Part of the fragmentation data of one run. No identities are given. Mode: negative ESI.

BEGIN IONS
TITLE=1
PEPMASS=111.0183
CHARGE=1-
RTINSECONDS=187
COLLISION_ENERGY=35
67.017 94
68.012 35
108.934 29
111.018 999
END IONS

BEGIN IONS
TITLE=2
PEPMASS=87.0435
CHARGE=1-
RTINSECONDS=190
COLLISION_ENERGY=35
59.012 11
87.044 999
END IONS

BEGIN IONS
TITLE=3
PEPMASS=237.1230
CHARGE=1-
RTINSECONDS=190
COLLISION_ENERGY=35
166.053 622
193.133 147
237.123 999
END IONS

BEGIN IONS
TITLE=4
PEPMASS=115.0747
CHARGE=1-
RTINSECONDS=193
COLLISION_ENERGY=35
59.012 89
68.994 81
71.012 999
71.049 509
97.028 79
115.075 966
END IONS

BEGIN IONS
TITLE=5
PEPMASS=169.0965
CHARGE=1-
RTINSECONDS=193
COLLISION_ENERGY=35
67.901 36
71.012 41
125.059 119
125.095 86
142.122 96
150.987 160
151.986 38
152.107 40
160.104 42
169.097 999
END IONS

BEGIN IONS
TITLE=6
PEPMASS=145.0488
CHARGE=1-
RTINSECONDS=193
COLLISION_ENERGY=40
59.012 688
71.049 417
85.028 647
87.007 999
101.059 490
END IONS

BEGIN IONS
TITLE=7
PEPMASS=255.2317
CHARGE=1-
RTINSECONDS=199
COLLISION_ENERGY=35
88.039 9
153.990 10
166.053 8
255.232 999
END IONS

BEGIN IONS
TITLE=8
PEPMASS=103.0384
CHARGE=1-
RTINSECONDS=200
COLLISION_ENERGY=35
57.033 488
59.012 99
59.023 28
60.008 100
103.038 999
END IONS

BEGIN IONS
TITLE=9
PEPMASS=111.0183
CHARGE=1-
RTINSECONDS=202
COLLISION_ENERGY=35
50.023 46
56.036 49
68.994 999
69.033 111
87.989 58
END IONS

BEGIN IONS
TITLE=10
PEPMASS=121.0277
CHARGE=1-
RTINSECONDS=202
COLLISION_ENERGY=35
56.896 10
93.033 62
121.028 999
END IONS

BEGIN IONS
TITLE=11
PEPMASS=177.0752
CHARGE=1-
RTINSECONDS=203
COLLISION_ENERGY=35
65.997 912
74.056 265
76.018 235
112.848 274
135.018 999
135.043 275
136.039 783
137.034 419
148.999 650
END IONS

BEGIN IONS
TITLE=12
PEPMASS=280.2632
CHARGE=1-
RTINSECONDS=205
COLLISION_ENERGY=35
58.028 926
61.987 360
263.238 39
280.263 999
END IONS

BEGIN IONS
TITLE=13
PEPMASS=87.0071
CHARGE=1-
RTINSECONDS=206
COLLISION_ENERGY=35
50.061 33
59.012 109
72.937 34
87.007 999
END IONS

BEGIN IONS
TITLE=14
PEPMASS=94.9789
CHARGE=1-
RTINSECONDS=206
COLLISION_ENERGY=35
76.968 999
94.979 814
END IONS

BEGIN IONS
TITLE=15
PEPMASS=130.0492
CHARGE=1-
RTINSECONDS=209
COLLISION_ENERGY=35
86.023 50
87.044 41
88.039 999
130.049 115
END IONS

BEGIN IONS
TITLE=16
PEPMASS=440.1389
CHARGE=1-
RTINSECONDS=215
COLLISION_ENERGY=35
71.012 301
88.039 421
89.023 999
117.018 523
166.053 359
212.856 240
218.104 237
264.282 252
393.220 242
393.899 294
END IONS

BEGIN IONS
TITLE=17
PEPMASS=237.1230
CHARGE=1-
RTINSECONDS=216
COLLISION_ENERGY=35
59.012 16
79.956 18
166.053 391
193.133 142
237.123 999
END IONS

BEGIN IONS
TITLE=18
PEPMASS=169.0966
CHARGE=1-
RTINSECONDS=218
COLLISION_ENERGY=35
71.013 39
82.028 84
125.096 116
134.046 59
134.099 37
142.122 55
150.987 58
152.010 63
169.097 999
END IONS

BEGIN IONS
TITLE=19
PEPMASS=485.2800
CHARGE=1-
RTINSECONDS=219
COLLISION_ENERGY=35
53.921 45
66.000 8
88.039 101
146.081 29
218.102 38
340.247 12
392.895 11
433.784 12
456.893 13
485.280 999
END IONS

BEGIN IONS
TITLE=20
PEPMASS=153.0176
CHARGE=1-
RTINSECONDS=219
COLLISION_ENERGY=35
50.921 387
54.940 363
62.948 407
93.033 527
111.019 999
111.080 512
143.926 465
END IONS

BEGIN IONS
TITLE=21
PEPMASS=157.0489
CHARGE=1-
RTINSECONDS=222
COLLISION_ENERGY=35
70.028 171
72.044 71
74.023 999
88.039 43
98.023 310
115.075 113
116.034 348
116.070 61
END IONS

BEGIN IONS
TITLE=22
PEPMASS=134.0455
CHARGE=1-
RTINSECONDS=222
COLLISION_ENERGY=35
75.007 6
80.964 9
92.024 16
107.035 102
134.045 999
END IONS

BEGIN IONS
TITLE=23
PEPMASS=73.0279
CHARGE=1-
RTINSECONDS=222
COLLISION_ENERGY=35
72.991 39
73.028 999
END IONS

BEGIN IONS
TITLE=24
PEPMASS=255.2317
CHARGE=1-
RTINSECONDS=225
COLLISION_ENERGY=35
153.989 6
166.053 5
255.232 999
END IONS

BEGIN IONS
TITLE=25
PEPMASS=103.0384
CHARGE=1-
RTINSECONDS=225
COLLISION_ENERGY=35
57.033 53
59.012 999
103.038 288
END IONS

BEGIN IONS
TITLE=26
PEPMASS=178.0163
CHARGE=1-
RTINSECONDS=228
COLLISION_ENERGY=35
70.028 102
79.956 109
80.963 239
94.979 17
106.979 119
121.990 20
133.990 16
148.999 15
150.021 133
178.016 999
END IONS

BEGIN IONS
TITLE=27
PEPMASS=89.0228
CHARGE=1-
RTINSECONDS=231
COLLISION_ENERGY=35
71.012 36
72.992 5
87.007 20
89.023 999
END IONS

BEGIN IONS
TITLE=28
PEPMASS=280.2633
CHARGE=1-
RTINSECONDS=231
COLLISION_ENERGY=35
58.028 979
61.987 291
152.994 44
280.263 999
END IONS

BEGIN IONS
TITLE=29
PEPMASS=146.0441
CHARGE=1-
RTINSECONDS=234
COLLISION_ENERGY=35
59.012 569
62.998 257
85.028 751
87.007 894
100.899 260
101.059 320
102.054 999
129.017 368
142.124 253
146.043 630
END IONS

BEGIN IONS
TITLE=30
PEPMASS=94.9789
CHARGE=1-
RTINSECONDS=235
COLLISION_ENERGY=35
76.968 999
94.979 791
END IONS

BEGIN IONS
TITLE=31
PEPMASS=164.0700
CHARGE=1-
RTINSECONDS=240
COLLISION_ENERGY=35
72.007 333
147.043 999
148.047 51
164.070 540
END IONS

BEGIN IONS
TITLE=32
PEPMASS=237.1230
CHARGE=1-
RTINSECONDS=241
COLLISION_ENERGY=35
166.053 433
193.133 122
237.123 999
END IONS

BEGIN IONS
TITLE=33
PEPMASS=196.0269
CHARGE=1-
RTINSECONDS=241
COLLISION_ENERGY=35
79.956 68
80.963 26
80.973 47
88.039 18
106.979 93
124.006 382
152.001 285
196.027 999
END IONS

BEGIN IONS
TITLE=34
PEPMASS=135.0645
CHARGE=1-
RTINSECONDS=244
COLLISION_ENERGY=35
55.017 47
69.033 102
71.012 79
85.028 167
87.044 999
109.940 81
135.064 130
END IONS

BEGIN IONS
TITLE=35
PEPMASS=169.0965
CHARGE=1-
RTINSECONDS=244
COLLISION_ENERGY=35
61.047 17
68.012 19
71.012 86
81.951 36
82.028 35
101.073 22
125.096 191
169.097 999
END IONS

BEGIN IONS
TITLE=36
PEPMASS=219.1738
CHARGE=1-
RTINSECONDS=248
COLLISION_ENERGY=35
88.039 24
89.042 10
146.081 10
147.084 15
157.076 29
219.174 999
END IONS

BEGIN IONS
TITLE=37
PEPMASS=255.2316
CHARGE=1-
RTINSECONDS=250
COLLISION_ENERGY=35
50.054 5
130.993 5
166.053 19
255.232 999
END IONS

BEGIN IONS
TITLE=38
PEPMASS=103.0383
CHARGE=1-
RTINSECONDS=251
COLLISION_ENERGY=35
57.033 59
59.012 999
60.007 43
73.028 881
103.038 362
END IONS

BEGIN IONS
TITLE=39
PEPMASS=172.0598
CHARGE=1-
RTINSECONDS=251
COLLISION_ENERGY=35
66.033 999
72.007 218
82.028 218
83.049 144
84.044 273
110.023 211
110.059 348
128.034 88
154.946 457
172.060 56
END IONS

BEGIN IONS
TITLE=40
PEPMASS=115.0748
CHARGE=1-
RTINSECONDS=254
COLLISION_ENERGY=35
59.012 93
68.994 135
71.012 999
71.049 140
72.016 45
72.044 78
74.023 607
98.023 58
115.075 539
END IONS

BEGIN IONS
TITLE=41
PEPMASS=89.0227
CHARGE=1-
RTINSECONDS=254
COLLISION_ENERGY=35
58.004 133
59.012 999
71.012 98
72.991 213
73.019 450
74.022 318
74.989 865
75.960 72
89.023 95
END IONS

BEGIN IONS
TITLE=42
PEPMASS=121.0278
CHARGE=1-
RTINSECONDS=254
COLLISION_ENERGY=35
93.033 61
106.972 13
108.020 29
121.028 999
END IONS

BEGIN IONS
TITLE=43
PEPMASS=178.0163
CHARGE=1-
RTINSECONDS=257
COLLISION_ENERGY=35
70.028 120
79.956 105
80.964 258
94.979 19
106.979 124
114.054 12
121.990 23
133.990 17
150.021 124
178.016 999
END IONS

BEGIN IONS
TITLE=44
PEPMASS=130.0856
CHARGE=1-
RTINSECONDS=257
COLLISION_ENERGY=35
88.039 13
130.086 999
END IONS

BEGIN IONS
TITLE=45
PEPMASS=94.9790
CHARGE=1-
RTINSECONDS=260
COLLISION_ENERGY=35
76.968 882
79.956 103
94.979 999
END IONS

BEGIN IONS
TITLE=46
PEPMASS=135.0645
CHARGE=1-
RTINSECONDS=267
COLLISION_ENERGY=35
55.017 55
69.033 102
71.012 75
85.028 161
87.044 999
92.024 91
109.940 69
135.065 132
END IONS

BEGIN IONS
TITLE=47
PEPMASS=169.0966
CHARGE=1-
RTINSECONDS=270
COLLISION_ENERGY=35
71.012 82
79.956 32
81.952 40
102.117 31
125.096 267
130.086 50
142.122 81
169.097 999
END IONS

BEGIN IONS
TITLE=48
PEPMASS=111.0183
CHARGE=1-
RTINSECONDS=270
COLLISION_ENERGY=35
67.029 63
68.013 72
78.979 44
83.049 50
111.018 999
END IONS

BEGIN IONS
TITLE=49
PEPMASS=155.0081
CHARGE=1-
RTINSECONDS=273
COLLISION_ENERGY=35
111.018 999
112.022 147
END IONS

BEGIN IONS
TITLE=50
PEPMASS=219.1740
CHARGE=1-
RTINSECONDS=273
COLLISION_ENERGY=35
101.070 14
128.033 9
130.040 5
135.030 5
157.075 8
201.076 6
202.081 5
219.174 999
END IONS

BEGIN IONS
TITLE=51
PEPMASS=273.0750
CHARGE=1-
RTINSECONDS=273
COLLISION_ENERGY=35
61.987 999
END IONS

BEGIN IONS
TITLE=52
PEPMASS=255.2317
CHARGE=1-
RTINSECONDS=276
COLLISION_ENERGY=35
61.987 25
166.052 9
233.808 6
255.231 999
END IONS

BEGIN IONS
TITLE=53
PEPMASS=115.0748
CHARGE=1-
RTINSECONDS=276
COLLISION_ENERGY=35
59.012 42
59.984 107
68.994 116
71.012 999
71.049 101
72.044 72
74.023 313
98.023 77
115.075 560
END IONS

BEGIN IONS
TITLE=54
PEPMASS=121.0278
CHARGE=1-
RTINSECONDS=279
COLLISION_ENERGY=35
52.068 12
77.936 13
93.033 86
108.020 25
121.028 999
END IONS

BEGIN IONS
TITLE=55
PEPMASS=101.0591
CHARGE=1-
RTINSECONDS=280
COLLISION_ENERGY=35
56.994 965
60.992 527
61.987 544
73.028 51
99.041 54
101.059 999
END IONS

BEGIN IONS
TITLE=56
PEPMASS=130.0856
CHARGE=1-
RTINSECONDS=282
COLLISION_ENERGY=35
130.040 9
130.049 14
130.065 13
130.086 999
130.118 8
130.128 13
END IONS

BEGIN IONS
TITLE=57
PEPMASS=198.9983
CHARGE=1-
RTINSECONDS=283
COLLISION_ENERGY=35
58.992 217
68.994 265
70.028 207
112.075 62
128.995 999
146.986 134
155.081 59
155.106 53
181.133 57
END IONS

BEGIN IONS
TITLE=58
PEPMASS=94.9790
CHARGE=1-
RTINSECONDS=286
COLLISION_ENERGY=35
76.968 999
94.979 796
END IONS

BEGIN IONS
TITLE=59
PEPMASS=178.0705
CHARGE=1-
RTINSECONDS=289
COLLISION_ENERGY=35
60.992 999
116.070 61
END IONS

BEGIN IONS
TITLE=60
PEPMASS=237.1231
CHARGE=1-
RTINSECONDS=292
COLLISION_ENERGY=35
61.987 45
79.956 27
150.127 27
152.000 89
166.053 610
193.133 154
237.123 999
END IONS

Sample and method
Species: Mus musculus
Mass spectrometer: Thermo Q Exactive Orbitrap
Study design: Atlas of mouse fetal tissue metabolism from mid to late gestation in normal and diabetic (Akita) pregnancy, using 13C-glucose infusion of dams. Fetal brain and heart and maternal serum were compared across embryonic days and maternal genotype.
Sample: genotype: Akita diabetic dam; time: embryonic day 12; health: diabetic pregnancy (hyperglycemic); treatment: 13C-glucose infusion of dam for 3 hours; material: fetal heart
Project: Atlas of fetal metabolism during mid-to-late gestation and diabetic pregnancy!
